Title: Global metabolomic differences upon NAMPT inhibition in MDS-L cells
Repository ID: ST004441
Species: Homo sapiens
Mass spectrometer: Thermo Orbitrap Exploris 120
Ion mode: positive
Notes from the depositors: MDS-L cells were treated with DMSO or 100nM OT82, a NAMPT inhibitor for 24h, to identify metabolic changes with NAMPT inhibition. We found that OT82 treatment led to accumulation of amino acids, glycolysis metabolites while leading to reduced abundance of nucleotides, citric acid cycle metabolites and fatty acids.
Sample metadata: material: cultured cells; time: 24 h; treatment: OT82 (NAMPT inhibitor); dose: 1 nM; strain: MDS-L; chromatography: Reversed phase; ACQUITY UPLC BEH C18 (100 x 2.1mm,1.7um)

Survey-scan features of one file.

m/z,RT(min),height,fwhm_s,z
494.254,2.16,5.6e5,1,-
135.081,2.16,5.0e5,2,-
119.084,2.17,8.1e5,1,1
91.054,2.17,3.7e6,3,1
400.342,2.17,6.5e5,2,-
746.536,2.18,6.2e6,2,1
111.020,2.18,1.5e6,8,-
332.331,2.19,7.9e8,3,1
91.055,2.19,7.1e5,1,-
240.269,2.19,5.0e5,3,-
709.661,2.19,4.9e5,2,1
113.071,2.20,2.6e6,2,-
124.087,2.20,2.3e6,1,-
179.107,2.20,1.0e6,2,-
89.507,2.22,1.5e6,7,-
83.060,2.22,1.2e6,1,-
124.087,2.22,1.1e6,1,-
337.105,2.24,1.5e6,1,1
307.188,2.25,2.7e6,2,1
83.061,2.25,7.1e5,1,-
124.087,2.25,7.0e5,1,-
113.071,2.25,6.8e5,1,-
369.352,2.25,5.4e5,12,-
110.522,2.25,5.0e5,8,-
195.102,2.26,5.6e6,2,1
167.070,2.26,1.3e6,2,1
478.236,2.31,5.1e5,2,1
442.259,2.32,1.5e6,2,1
358.368,2.32,7.1e5,3,1
335.219,2.37,1.2e6,3,1
365.136,2.37,5.6e5,2,1
417.345,2.37,6.3e5,2,1
395.363,2.38,9.4e5,2,1
361.365,2.38,5.3e7,4,-
421.233,2.39,5.7e5,2,1
360.362,2.39,1.9e8,4,-
362.369,2.39,6.5e6,5,-
113.071,2.39,1.0e6,1,-
124.087,2.39,9.0e5,1,-
91.054,2.39,8.4e5,5,1
